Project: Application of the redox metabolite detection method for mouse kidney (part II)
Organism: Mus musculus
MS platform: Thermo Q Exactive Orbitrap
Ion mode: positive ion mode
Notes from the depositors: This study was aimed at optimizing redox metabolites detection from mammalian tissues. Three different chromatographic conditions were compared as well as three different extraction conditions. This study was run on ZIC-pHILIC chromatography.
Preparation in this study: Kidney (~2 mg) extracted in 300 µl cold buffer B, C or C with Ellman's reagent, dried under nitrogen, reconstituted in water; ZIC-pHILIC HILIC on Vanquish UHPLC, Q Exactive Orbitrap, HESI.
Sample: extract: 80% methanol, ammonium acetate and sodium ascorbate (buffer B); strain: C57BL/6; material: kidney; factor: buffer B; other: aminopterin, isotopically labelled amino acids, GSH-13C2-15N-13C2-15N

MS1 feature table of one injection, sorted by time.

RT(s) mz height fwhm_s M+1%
428 357.177 6.5e4 19 -
428 270.091 6.5e4 13 -
429 124.100 1.1e6 21 -
429 217.154 6.4e5 19 13
429 332.170 3.4e5 21 20
429 216.123 3.1e5 42 -
429 160.133 1.5e5 21 -
429 320.116 1.0e5 13 -
429 180.110 8.1e4 83 -
429 89.060 7.5e4 18 -
429 387.187 7.1e4 15 -
429 270.144 6.9e4 21 -
429 314.171 6.8e4 15 -
431 260.124 1.2e5 16 -
431 147.047 1.1e5 18 -
431 384.187 1.0e5 22 -
431 157.122 7.4e4 45 -
431 202.043 7.3e4 18 -
431 177.095 6.9e4 16 -
432 227.114 3.3e5 16 -
432 310.176 2.8e5 18 -
432 147.076 2.4e5 15 -
432 277.199 2.2e5 92 -
432 164.074 1.4e5 16 -
432 252.159 9.9e4 88 -
432 120.056 8.8e4 88 -
432 205.101 8.6e4 12 -
432 824.115 8.0e4 21 -
432 322.295 7.5e4 40 -
432 113.034 6.5e4 15 -
434 439.101 1.1e6 16 16
434 808.147 9.6e5 18 31
434 322.054 7.8e5 24 10
434 266.076 5.5e5 15 -
434 288.203 4.5e5 31 16
434 228.196 3.7e5 108 -
434 194.084 3.2e5 94 -
434 257.124 3.1e5 19 14
434 830.128 2.6e5 21 36
434 146.027 2.4e5 91 -
434 214.091 2.2e5 94 -
434 260.196 2.1e5 27 -
434 87.351 2.0e5 18 -
434 280.121 1.7e5 18 -
434 87.349 1.4e5 18 -
434 235.169 1.3e5 88 -
434 458.115 1.3e5 16 -
434 282.050 1.3e5 15 -
434 852.110 1.1e5 19 -
434 261.108 1.0e5 10 -
434 277.089 1.0e5 19 -
434 338.341 9.1e4 24 -
434 189.073 8.9e4 16 -
434 226.097 6.7e4 12 -
435 348.070 1.1e6 16 11
435 187.108 3.9e5 15 -
435 116.066 1.8e5 7 -
435 113.107 1.7e5 24 -
435 139.112 1.1e5 88 -
435 376.153 1.1e5 16 -
435 431.250 9.8e4 18 -
435 341.182 9.1e4 22 -
435 250.086 7.4e4 79 -
435 287.123 7.3e4 10 -
435 819.136 6.9e4 10 -
435 229.216 6.7e4 21 -
436 379.153 2.0e5 16 -
436 396.159 1.0e5 16 -
436 393.585 9.1e4 13 -
436 117.102 7.5e4 62 -
438 457.112 5.0e5 19 -
438 258.110 1.3e5 19 -
438 337.160 1.1e5 21 -
438 824.150 8.5e4 13 -
438 169.122 7.3e4 62 -
439 171.113 8.0e5 110 -
439 416.146 3.7e5 19 -
439 172.115 2.1e5 92 -
439 146.117 1.8e5 16 -
439 134.064 1.2e5 18 -
439 398.166 1.1e5 21 -
439 209.089 1.1e5 16 -
439 239.102 6.8e4 13 -
439 254.971 6.7e4 13 -
441 150.998 2.3e5 18 -
441 314.161 1.8e5 19 23
441 176.128 1.8e5 27 -
441 327.158 1.4e5 19 -
441 116.104 1.2e5 15 -
441 215.139 1.0e5 19 -
441 116.054 9.1e4 24 -
441 220.118 8.6e4 22 -
441 438.128 7.9e4 15 -
441 275.196 7.0e4 27 -
441 420.147 6.9e4 13 -
442 225.087 2.4e5 21 -
442 116.074 2.2e5 19 -
442 158.100 2.1e5 25 -
442 206.102 1.6e5 18 -
442 116.066 1.5e5 10 -
442 434.335 1.1e5 89 -
442 354.103 9.2e4 27 -
442 295.128 9.0e4 19 -
442 117.077 8.5e4 12 -
442 186.160 8.2e4 65 -
442 867.190 8.2e4 12 -
442 151.112 7.9e4 85 -
442 218.102 6.5e4 19 -
444 206.045 1.0e6 22 10
444 178.119 2.4e5 18 -
444 115.123 2.1e5 68 -
444 326.132 1.9e5 18 -
444 159.065 1.3e5 18 -
444 390.223 1.0e5 16 -
444 277.175 1.0e5 21 -
444 305.171 8.9e4 25 -
444 116.079 8.7e4 10 -
444 417.149 8.5e4 13 -
444 219.019 8.1e4 15 -
444 345.177 6.7e4 18 -
444 504.728 6.5e4 10 -
445 304.150 8.5e5 18 10
445 588.110 5.9e5 15 18
445 182.190 4.7e5 42 -
445 291.105 4.3e5 16 -
445 121.081 3.0e5 18 -
445 117.068 2.5e5 19 -
445 293.135 2.3e5 21 -
445 75.076 1.8e5 21 -
445 183.078 1.2e5 31 -
445 241.129 1.1e5 25 -
445 231.134 1.1e5 16 -
445 400.146 9.9e4 10 -
445 166.097 7.6e4 30 -
445 286.149 7.5e4 15 -
445 257.027 7.2e4 10 -
447 90.055 3.5e5 19 -
447 145.099 2.0e5 9 -
447 160.034 8.4e4 15 -
447 117.077 7.9e4 12 -
448 155.043 8.5e5 18 -
448 90.091 5.3e5 21 -
448 307.065 5.0e5 16 -
448 247.092 3.3e5 19 -
448 147.044 2.8e5 22 -
448 119.049 2.6e5 19 -
448 273.108 2.0e5 27 -
448 276.126 1.5e5 16 -
448 323.039 1.4e5 16 -
448 299.196 9.3e4 22 -
448 139.018 9.0e4 70 -
448 610.092 8.6e4 9 -
448 370.153 8.6e4 13 -
448 532.384 6.7e4 21 -
448 250.188 6.6e4 16 -
448 338.087 6.5e4 16 -
450 144.982 1.1e6 22 -
450 285.083 5.8e5 19 15
450 123.044 5.0e5 19 -
450 330.140 3.2e5 16 -
450 227.079 3.2e5 15 -
450 153.041 3.1e5 22 -
450 250.051 3.0e5 18 -
450 203.139 2.7e5 16 -
450 273.217 2.2e5 15 -
450 175.126 1.7e5 27 -
450 116.076 1.7e5 21 -
450 152.071 1.4e5 19 -
450 116.105 1.2e5 7 -
450 328.198 1.2e5 18 -
450 379.121 1.1e5 18 -
450 126.091 9.9e4 16 -
450 193.143 9.7e4 82 -
450 183.194 8.6e4 28 -
450 279.031 7.9e4 16 -
450 121.065 7.3e4 21 -
450 318.166 6.9e4 18 -
451 211.105 6.3e5 16 -
451 226.045 2.8e5 18 -
451 174.085 2.4e5 19 -
451 213.160 7.9e4 71 -
451 220.037 7.7e4 10 -
453 241.154 8.3e5 19 15
453 302.159 4.5e5 16 -
453 145.099 2.2e5 9 -
453 204.063 1.7e5 12 -
453 236.014 1.6e5 22 -
453 248.027 1.0e5 10 -
453 258.133 9.2e4 16 -
453 273.253 8.8e4 31 -
453 294.227 7.6e4 33 -
453 790.335 6.8e4 12 -
454 175.058 1.0e6 18 6
454 334.186 5.7e5 16 17
454 210.089 1.7e5 16 -
454 191.105 1.3e5 16 -
454 257.089 8.5e4 9 -
454 261.121 7.3e4 39 -
456 214.118 7.0e5 22 -
456 128.953 2.8e5 74 -
456 402.169 2.6e5 15 -
456 241.116 1.9e5 16 -
456 314.171 9.5e4 16 -
456 188.103 8.5e4 16 -
456 313.100 8.1e4 16 -
456 448.290 6.5e4 13 -
457 269.149 1.1e6 16 14
457 291.118 6.8e5 18 14
457 213.123 1.9e5 25 -
457 233.149 1.0e5 18 -
457 318.154 9.2e4 15 -
457 277.147 7.2e4 12 -
459 260.160 4.3e5 18 -
459 267.137 1.1e5 12 -
460 230.102 3.0e5 16 -
460 218.113 2.7e5 22 -
460 155.107 1.4e5 86 -
460 134.081 1.1e5 18 -
462 279.101 9.3e5 15 11
462 118.123 7.4e5 22 -
462 219.134 7.3e5 18 13
462 276.144 5.8e5 16 -
462 314.182 5.1e5 13 -
462 246.108 1.8e5 10 -
462 331.161 1.3e5 10 -
462 302.134 1.3e5 15 -
462 412.183 9.5e4 7 -
462 115.964 8.2e4 43 -
462 237.108 7.3e4 12 -
462 192.050 6.6e4 16 -
462 232.118 6.5e4 12 -
463 144.065 6.8e5 16 -
463 231.170 3.9e5 18 -
463 379.238 2.9e5 98 -
463 224.059 2.1e5 16 -
463 188.176 1.9e5 94 -
465 135.080 7.7e4 18 -
466 366.133 3.7e5 12 -
466 174.128 2.1e5 95 -
466 287.123 1.2e5 9 -
466 610.184 1.1e5 13 -
468 132.102 9.9e5 19 -
468 242.114 2.9e5 29 -
468 238.092 1.7e5 9 -
468 235.129 1.6e5 10 -
469 220.081 1.0e6 13 -
469 262.128 4.2e5 25 -
469 203.066 4.1e5 15 -
469 201.123 3.9e5 9 -
469 172.133 3.4e5 160 -
469 242.065 2.9e5 13 -
469 100.112 2.8e5 47 -
469 261.107 2.2e5 6 -
469 258.144 1.6e5 12 -
469 86.060 1.5e5 9 -
469 100.076 1.4e5 31 -
471 162.082 3.3e5 22 -
471 260.149 2.5e5 12 -
471 161.887 2.3e5 9 -
472 162.134 7.8e5 19 -
472 244.129 6.8e5 22 -
472 190.144 4.3e5 16 -
472 169.035 3.1e5 13 -
472 276.048 2.0e5 9 -
474 372.116 6.3e5 13 -
474 173.092 5.6e5 19 -
474 102.091 5.4e5 21 -
474 136.021 2.8e5 7 -
475 260.074 6.5e5 25 -
475 405.570 3.7e5 10 -
475 266.111 2.1e5 13 -
477 288.144 3.6e5 27 -
477 323.217 3.5e5 16 -
477 85.028 3.3e5 19 -
477 103.039 3.1e5 16 -
478 810.132 9.0e5 13 -
478 160.139 7.9e5 12 -
478 259.128 5.2e5 18 -
478 119.085 5.0e5 119 -
478 243.108 3.2e5 13 -
478 162.395 3.0e5 16 -
478 161.832 2.6e5 19 -
479 332.170 8.4e5 16 -
479 407.110 7.3e5 16 -
479 418.157 5.0e5 19 -
479 187.126 4.3e5 185 -
479 376.196 2.6e5 21 -
479 263.000 2.3e5 19 -
479 304.248 2.1e5 15 -
481 246.144 9.8e5 15 -
481 161.130 5.2e5 13 -
481 306.135 3.3e5 18 -
481 91.769 1.5e5 21 -
482 181.008 9.2e5 27 -
482 370.172 6.1e5 15 -
482 314.170 5.7e5 15 -
482 339.027 3.8e5 21 -
482 178.107 3.2e5 31 -
482 298.094 3.1e5 16 -
482 147.022 2.8e5 24 -
482 303.049 2.1e5 9 -
482 596.215 2.0e5 10 -
484 160.142 3.8e5 7 -
484 249.185 3.3e5 164 -
484 219.174 2.6e5 43 -
484 322.143 2.3e5 9 -
484 124.023 2.1e5 13 -
484 366.147 1.8e5 12 -
485 274.187 6.7e5 22 -
485 213.063 4.9e5 19 -
485 203.103 4.7e5 13 -
485 112.076 2.8e5 15 -
485 317.170 2.4e5 15 -
485 159.051 1.9e5 10 -
485 449.064 1.6e5 6 -
487 387.124 5.3e5 18 31
487 303.118 2.9e5 31 -
487 544.457 2.2e5 34 -
487 462.146 1.9e5 46 -
487 334.160 1.9e5 13 -
487 346.160 1.8e5 9 -
487 284.982 1.7e5 9 -
487 182.190 1.6e5 10 -
487 200.164 1.6e5 40 -
487 491.029 1.2e5 6 -
487 333.334 1.0e5 36 -
487 300.155 9.8e4 18 -
487 303.155 9.5e4 10 -
488 365.143 9.7e5 15 -
488 269.039 9.0e5 13 -
488 318.166 3.6e5 13 -
488 218.973 3.5e5 16 -
488 228.196 3.2e5 47 -
488 302.086 2.7e5 18 -
488 381.117 2.7e5 15 -
488 292.115 2.6e5 10 -
488 703.575 2.6e5 19 30
488 289.150 2.1e5 12 -
488 148.097 2.1e5 39 -
488 127.050 2.0e5 12 -
488 145.105 1.6e5 7 -
488 436.342 1.5e5 36 -
488 313.143 1.5e5 12 -
488 155.107 1.5e5 39 -
488 195.977 1.4e5 12 -
488 298.139 1.4e5 7 -
488 274.110 1.3e5 13 -
488 572.488 1.0e5 25 -
490 334.186 1.1e6 12 19
490 203.139 9.6e5 15 -
490 314.207 5.6e5 31 -
490 344.090 3.6e5 13 -
490 277.199 2.1e5 49 -
490 137.046 1.6e5 25 -
490 410.135 1.5e5 9 -
490 132.077 1.4e5 15 -
490 553.262 1.4e5 10 -
490 150.112 9.6e4 31 -
490 226.080 7.6e4 9 -
491 388.153 4.2e5 15 23
491 245.113 3.8e5 13 -
491 131.081 3.0e5 21 -
491 276.155 2.8e5 12 -
491 181.033 2.7e5 15 -
491 379.238 2.3e5 43 -
491 168.077 1.7e5 13 -
491 388.172 1.7e5 9 -
491 407.269 1.7e5 37 -
491 220.969 1.3e5 10 -
491 260.149 1.1e5 10 -
491 299.158 1.0e5 6 -
491 204.098 9.7e4 18 -
491 760.584 9.6e4 6 -
491 338.083 9.6e4 15 -
491 372.120 6.8e4 12 -
491 192.050 6.8e4 30 -
493 227.114 9.9e5 15 10
493 275.123 7.1e5 15 24
493 190.107 6.2e5 154 -
493 350.138 3.5e5 12 -
493 284.124 3.2e5 12 -
493 194.085 3.1e5 49 -
493 260.124 2.9e5 15 -
493 214.091 2.0e5 47 -
493 618.058 1.8e5 15 -
493 386.167 1.7e5 12 -
493 327.166 1.4e5 12 -
493 361.034 1.1e5 12 -
493 374.165 1.1e5 12 -
493 364.198 9.6e4 13 -
493 240.142 9.1e4 34 -
493 258.144 8.5e4 15 -
493 213.123 7.8e4 10 -
493 131.162 7.7e4 22 -
493 117.102 6.8e4 27 -
494 246.181 6.7e5 16 11
494 343.107 5.7e5 16 16
494 596.077 5.3e5 15 22
494 249.096 2.2e5 12 -
494 320.181 1.8e5 12 -
